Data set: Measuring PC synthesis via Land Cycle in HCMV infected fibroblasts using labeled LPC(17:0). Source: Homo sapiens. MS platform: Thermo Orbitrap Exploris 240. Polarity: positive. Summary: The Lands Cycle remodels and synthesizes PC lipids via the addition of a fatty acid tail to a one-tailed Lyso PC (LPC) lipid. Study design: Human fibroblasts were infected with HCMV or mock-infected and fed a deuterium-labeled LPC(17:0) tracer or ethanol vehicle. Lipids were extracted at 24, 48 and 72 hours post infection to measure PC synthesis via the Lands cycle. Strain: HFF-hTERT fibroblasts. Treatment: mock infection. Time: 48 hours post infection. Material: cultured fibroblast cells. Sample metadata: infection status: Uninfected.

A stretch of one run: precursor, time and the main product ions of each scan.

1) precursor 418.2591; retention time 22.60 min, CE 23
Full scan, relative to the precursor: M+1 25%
major (>20%) | 53.8234	68.6062	77.1929	77.3643	79.2778	104.7315	131.3276	151.5553	307.2015	375.7322

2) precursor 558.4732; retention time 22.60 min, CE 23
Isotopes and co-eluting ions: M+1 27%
major (>20%) | 69.9126	109.0210	211.9785	376.3702	435.6682	497.7049

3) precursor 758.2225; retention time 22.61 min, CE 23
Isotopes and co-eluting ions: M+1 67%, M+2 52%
major (>20%) | 239.0952	281.0515	299.0617	355.0698	359.0281	415.0367	429.0884	503.1071
moderate (5-20%) | 221.0849	341.0186

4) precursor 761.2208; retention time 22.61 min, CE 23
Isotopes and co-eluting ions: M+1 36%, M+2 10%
major (>20%) | 184.0733	299.0625	300.0636	301.0606	506.1043
moderate (5-20%) | 221.0859	356.0723	357.0704	530.6620	571.4099

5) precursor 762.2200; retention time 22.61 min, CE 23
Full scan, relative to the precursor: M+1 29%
major (>20%) | 88.9779	173.8469	184.0737	263.1086	299.0624	301.0591	319.2979	406.9306	431.0907	577.5177

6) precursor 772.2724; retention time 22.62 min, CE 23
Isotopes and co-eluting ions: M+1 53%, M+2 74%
major (>20%) | 114.0399	417.4351	491.7457	590.9439

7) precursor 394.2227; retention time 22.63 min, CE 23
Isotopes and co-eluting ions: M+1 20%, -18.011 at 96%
major (>20%) | 71.9717	72.8782	153.1162	246.7337	378.3990

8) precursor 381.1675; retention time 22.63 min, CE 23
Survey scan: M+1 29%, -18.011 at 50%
major (>20%) | 381.1674
moderate (5-20%) | 72.9497	124.1227	176.1683	292.8728
minor (<5%) | 76.0560	85.0942	97.9845

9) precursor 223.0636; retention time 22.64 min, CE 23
major (>20%) | 99.9113	223.0634
moderate (5-20%) | 146.0494	160.2107

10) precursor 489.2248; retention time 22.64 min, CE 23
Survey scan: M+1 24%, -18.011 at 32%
major (>20%) | 489.2246
moderate (5-20%) | 83.8757	94.9277	104.0955

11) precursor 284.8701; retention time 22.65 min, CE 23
major (>20%) | 62.0166	107.1413	164.9205	185.9489	283.1842

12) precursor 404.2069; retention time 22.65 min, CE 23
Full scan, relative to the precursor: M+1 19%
major (>20%) | 61.6072	126.7422	131.1311	161.6633	293.6541	313.4035

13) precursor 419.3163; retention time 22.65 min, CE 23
major (>20%) | 55.9077	103.9691	222.9738	265.2359	279.3170	354.9214

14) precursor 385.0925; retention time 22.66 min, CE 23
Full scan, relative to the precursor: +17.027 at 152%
major (>20%) | 385.0909
moderate (5-20%) | 92.9646	305.1571	308.9126

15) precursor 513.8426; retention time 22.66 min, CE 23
major (>20%) | 100.8937	115.0870	143.1021	162.2074	218.2341	234.8713	243.8859	303.9952	347.8274	431.5106

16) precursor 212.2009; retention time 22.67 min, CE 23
major (>20%) | 212.2007
moderate (5-20%) | 48.0707	56.7997	59.7310	62.8158	84.7117	102.7412

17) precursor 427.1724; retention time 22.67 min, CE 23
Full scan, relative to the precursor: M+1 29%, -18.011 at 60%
major (>20%) | 427.1736
moderate (5-20%) | 117.0202	239.0104

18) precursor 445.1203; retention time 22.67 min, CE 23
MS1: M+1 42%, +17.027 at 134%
major (>20%) | 55.9496	97.9372	172.8858	211.8678	359.0292

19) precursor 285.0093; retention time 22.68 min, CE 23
major (>20%) | 107.8929	116.0609	192.0928	197.0933

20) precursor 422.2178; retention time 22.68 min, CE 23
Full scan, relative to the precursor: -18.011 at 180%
major (>20%) | 50.1297	69.3828	80.0605	80.6307	111.9096	156.5143	178.2359

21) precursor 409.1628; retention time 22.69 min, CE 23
major (>20%) | 68.9930	69.9774	242.0649	248.1251	270.8197	318.7921	409.1617
moderate (5-20%) | 251.0053

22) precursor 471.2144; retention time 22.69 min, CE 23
major (>20%) | 55.0524	77.8779	141.1553	178.8672	230.2749	275.1102	419.0380	460.4510	471.2137

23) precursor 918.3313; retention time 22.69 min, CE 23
major (>20%) | 107.9672	115.8792	147.9756	228.1383	325.1118

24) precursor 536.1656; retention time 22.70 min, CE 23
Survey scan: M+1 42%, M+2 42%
major (>20%) | 105.0025	281.0513	299.0620	336.7909	415.0345	433.8350	441.0273	503.1071

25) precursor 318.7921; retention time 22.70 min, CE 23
major (>20%) | 50.0318	61.0705	72.0049	93.0065	118.8982	189.0320	190.0973	202.0658	203.0710	227.2121

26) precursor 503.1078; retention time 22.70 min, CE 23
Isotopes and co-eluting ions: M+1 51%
major (>20%) | 54.0472	167.0554	191.0628	281.0508	299.0614	325.7214	343.9760	415.0372

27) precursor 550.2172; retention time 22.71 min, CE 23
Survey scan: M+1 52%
major (>20%) | 58.5024	64.2643	71.4539	81.1297	82.2832	94.8331	131.6353	293.7716

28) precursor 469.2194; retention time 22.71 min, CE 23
major (>20%) | 74.9107	103.8504	178.8254	219.8395	469.2202

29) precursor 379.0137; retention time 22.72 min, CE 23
major (>20%) | 107.4579	136.8206	152.2891	156.2707	224.6580	230.9728	335.5170

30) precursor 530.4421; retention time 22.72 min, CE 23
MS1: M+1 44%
major (>20%) | 88.0283	217.9090	340.0269	389.1360	450.2338

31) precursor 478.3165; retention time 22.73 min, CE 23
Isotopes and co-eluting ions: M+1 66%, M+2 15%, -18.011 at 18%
major (>20%) | 99.9455	245.7981	315.8874	328.0338

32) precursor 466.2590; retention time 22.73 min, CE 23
major (>20%) | 52.0446	128.9390	155.1859	204.2338	206.2287	235.7757	328.1786

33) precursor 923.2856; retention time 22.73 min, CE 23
major (>20%) | 923.2844
moderate (5-20%) | 169.1405	251.2386	290.1182	492.2566	619.4494	709.7932	761.2217

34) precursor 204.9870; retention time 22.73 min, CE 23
major (>20%) | 88.9783	148.9984	204.9872
moderate (5-20%) | 173.0279

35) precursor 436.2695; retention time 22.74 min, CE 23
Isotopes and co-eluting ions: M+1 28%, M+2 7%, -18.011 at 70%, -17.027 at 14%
major (>20%) | 91.1269	193.1781	256.1330	276.7033	335.3965	367.8418	427.1628

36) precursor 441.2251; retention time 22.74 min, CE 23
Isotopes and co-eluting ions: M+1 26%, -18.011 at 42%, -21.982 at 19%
major (>20%) | 441.2243
moderate (5-20%) | 202.0655
minor (<5%) | 113.8791	119.0194	247.8316	404.8918

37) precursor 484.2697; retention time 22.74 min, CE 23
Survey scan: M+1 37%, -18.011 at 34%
major (>20%) | 113.8572	114.9343	123.1448	189.7897	203.0700	286.8124	306.2863	343.0493	484.2739

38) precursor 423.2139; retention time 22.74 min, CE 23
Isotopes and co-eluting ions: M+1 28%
major (>20%) | 423.2143
moderate (5-20%) | 130.1627	163.9928	176.1987	183.9669	272.7484	313.8687	329.9313	371.2647	413.0554

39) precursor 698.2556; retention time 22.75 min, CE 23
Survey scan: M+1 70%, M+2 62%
major (>20%) | 80.9478	221.0838	239.0950	280.1680	295.1024	316.3394	369.1228	640.0453	640.1195

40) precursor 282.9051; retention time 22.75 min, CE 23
major (>20%) | 52.9261	64.9099	77.9493

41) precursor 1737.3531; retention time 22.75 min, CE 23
major (>20%) | 190.6085	195.7328	228.1667	235.4129	596.3898	1205.4576	1321.6221	1440.7814	1710.8387

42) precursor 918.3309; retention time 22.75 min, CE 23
major (>20%) | 201.2241	257.2948	325.1126	387.2953	526.7620

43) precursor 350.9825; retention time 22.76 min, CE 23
major (>20%) | 122.9517	171.0650	297.3075	346.1969

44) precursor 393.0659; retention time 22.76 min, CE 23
major (>20%) | 77.9977	103.9992	250.8149	299.8042	304.2566	343.9261

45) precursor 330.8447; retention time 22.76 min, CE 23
major (>20%) | 102.9966	120.1243	143.8845	307.9759

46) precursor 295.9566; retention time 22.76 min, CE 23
major (>20%) | 52.4582	53.8256	58.5698	61.9469	102.5902	140.6729	185.5264	285.8694

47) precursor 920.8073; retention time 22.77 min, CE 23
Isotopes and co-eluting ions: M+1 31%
major (>20%) | 192.0051	276.1327	300.8637	311.0305	325.1142	440.8179	514.7474	728.4977

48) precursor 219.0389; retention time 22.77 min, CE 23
major (>20%) | 103.0305	103.0349	121.1528	219.0391

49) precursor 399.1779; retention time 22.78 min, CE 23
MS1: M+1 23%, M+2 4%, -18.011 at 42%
major (>20%) | 399.1777
minor (<5%) | 74.8779	110.9247	126.1293	290.0931	365.7758

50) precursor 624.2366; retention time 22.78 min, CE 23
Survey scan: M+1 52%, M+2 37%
major (>20%) | 69.7748	103.4722	111.7691	123.5610	129.4350	133.3651	135.8833	153.1518	408.9803

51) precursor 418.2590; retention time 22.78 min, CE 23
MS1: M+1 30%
major (>20%) | 115.0910	128.1508	130.1165	204.1746	342.0233

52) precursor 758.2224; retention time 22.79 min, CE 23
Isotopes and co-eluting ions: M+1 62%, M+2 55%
major (>20%) | 281.0509	299.0615	355.0699	359.0285	415.0366	429.0886	503.1084
moderate (5-20%) | 221.0842	225.0430	239.0951

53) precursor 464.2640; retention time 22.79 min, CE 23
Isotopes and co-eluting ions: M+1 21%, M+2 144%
major (>20%) | 133.9595	282.7385	391.3205	452.6969

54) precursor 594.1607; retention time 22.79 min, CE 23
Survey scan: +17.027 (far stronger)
major (>20%) | 71.9424	88.9781	219.9858	291.3502	313.0876	371.3706	417.0417	497.1241

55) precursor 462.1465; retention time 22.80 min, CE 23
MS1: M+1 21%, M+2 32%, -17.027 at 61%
major (>20%) | 52.1776	52.7910	55.4546	59.5224	73.1227	80.3787	106.1578	157.6798	207.5230	441.8801

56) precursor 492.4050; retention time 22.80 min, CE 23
major (>20%) | 56.9092	71.0090	79.0255	102.0802	261.7125	284.0033	328.1160	372.3185

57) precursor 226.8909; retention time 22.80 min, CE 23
major (>20%) | 87.8829	151.9000	219.9847	226.8905

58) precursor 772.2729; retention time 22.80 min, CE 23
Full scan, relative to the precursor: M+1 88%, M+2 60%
major (>20%) | 88.0035	192.9320	221.0844	237.2775	295.1039	299.0607	389.7503	397.1166	513.4749	603.7596

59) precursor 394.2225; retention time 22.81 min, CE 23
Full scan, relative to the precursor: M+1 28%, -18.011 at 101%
major (>20%) | 67.0683	89.9352	92.9710	170.9080	210.0711	249.7827	277.1305	314.0674	340.2910

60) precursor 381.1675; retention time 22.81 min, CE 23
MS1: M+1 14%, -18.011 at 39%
major (>20%) | 381.1671
minor (<5%) | 160.0754	174.8477	240.8024

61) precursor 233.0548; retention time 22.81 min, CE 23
major (>20%) | 233.0550
moderate (5-20%) | 52.9602	85.0249	88.9779	143.9489	156.8355	164.9202

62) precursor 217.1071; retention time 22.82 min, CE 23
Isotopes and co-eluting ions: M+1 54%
major (>20%) | 217.1069
moderate (5-20%) | 51.0584	55.0493	56.9014	64.9860	126.8723	165.0196

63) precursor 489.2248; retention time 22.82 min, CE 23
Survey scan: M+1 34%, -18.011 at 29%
major (>20%) | 489.2259
moderate (5-20%) | 58.0375	105.9222	157.0284	418.9939

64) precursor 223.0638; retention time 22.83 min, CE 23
major (>20%) | 50.9745	223.0633
moderate (5-20%) | 93.0405

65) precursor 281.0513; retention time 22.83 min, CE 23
major (>20%) | 51.9928	105.0384	164.9583	225.8994	281.0525

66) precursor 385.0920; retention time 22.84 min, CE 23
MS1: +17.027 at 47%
major (>20%) | 385.0919
moderate (5-20%) | 135.0792	146.0597	272.1970

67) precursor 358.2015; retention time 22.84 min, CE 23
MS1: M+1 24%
major (>20%) | 59.9524	99.0958	119.1227	127.0528	167.1603	278.8275	334.3249

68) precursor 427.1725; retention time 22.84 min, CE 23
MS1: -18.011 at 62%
major (>20%) | 427.1728
moderate (5-20%) | 108.9423	292.7234	323.8842

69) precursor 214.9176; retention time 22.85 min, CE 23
major (>20%) | 186.9223	214.9178

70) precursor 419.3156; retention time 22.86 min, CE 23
major (>20%) | 53.0278	64.9071	149.1726	164.9198	204.7836	240.2641	267.1151	344.1107

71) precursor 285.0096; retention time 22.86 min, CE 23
major (>20%) | 53.0251	233.2879

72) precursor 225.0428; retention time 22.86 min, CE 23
major (>20%) | 62.8963	164.8596	178.8020	225.0430

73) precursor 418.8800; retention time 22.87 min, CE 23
major (>20%) | 79.9701	88.9782	271.2477	381.0561

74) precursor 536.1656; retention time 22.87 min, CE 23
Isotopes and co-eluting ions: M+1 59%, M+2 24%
major (>20%) | 128.0523	281.0511	299.0616	503.1082

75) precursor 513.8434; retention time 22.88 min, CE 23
major (>20%) | 57.0098	87.9409	158.0792	306.2098	322.3384

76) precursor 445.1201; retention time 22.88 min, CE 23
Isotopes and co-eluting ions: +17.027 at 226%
major (>20%) | 161.9297	172.1978	200.1544	205.9817	226.2731	359.0289	401.9096

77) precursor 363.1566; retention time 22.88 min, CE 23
major (>20%) | 294.8781	363.1564
moderate (5-20%) | 317.8474	339.7339	354.9241

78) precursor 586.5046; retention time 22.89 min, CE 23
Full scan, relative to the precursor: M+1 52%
major (>20%) | 68.9700	69.8854	277.9652	322.2090	337.0256

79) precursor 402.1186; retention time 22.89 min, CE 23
major (>20%) | 97.9692	109.9550	133.8311	134.0187	138.9887	161.9405	215.7902	313.8883

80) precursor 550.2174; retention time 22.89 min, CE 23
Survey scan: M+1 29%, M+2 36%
major (>20%) | 63.0051	87.0815	95.9229	113.0250	152.0559	189.0545	228.9278	419.4160

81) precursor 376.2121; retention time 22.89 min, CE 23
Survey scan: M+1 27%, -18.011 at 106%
major (>20%) | 56.0406	56.9109	63.0405	112.8473	376.2117

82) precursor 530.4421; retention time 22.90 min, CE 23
major (>20%) | 127.0944	145.0247	176.8026	387.9873	509.9209

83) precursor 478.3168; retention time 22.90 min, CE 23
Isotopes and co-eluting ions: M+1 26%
major (>20%) | 51.0805	66.0848	85.8975	221.9981	228.7700	378.3069

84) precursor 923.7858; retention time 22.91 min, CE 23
major (>20%) | 923.7865
moderate (5-20%) | 180.8922	243.8456	255.1871	478.1588

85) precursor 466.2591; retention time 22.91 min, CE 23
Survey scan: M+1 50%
major (>20%) | 123.0203	282.8250	288.2043	307.8468

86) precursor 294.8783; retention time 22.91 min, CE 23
major (>20%) | 53.0025	111.9746	114.8646	164.9204	225.0433	226.8913	247.1780	250.2063	294.8784

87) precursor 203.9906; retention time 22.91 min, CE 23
major (>20%) | 203.9908
moderate (5-20%) | 104.9867	137.1371

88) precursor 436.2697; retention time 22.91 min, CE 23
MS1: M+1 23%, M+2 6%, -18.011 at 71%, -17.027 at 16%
major (>20%) | 56.7401	89.2960	170.9776	175.3971	192.6717	265.4419	309.8224	361.3646

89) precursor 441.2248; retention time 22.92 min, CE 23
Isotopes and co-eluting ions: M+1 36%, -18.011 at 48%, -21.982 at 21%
major (>20%) | 441.2245
minor (<5%) | 103.8746	428.4814	430.1830

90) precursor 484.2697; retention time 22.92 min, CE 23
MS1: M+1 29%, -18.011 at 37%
major (>20%) | 166.9150	167.9504	169.1535	285.3461	484.2738

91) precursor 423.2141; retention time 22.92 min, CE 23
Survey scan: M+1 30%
major (>20%) | 423.2145
moderate (5-20%) | 50.9726	56.9665	106.9328	109.0699	156.8603	202.0656

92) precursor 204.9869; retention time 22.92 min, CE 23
major (>20%) | 88.9779	204.9872
moderate (5-20%) | 57.0550	101.9956

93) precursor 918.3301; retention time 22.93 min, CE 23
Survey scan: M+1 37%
major (>20%) | 174.0896	315.8287	325.1139	332.6591	389.1546	439.5074	478.4712

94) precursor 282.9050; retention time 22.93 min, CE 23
major (>20%) | 56.2172	66.4846	74.4175	86.3062	89.9714	105.2787	121.6595	127.0374	159.5043	185.5805

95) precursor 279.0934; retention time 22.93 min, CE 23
major (>20%) | 53.6478	62.6660	65.3509	66.4222	69.7691	181.2868	193.5691	206.0441	208.2259	279.0934

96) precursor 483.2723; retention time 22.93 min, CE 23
major (>20%) | 75.9634	483.2706
moderate (5-20%) | 60.0852	80.0858	103.0781	123.8937	176.2045	263.1931	292.1432

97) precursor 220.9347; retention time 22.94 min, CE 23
major (>20%) | 56.0157	90.9767	111.0967	139.0269	152.8722	163.1815	175.9038

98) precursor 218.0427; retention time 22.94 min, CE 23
major (>20%) | 69.9251	149.1774	151.0951	218.0431

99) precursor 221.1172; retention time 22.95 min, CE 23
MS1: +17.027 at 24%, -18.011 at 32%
major (>20%) | 90.9766	221.1171
moderate (5-20%) | 163.1903	166.0255

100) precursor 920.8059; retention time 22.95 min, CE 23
major (>20%) | 174.9724	204.7611	287.1019	325.1121	570.2952	591.4876
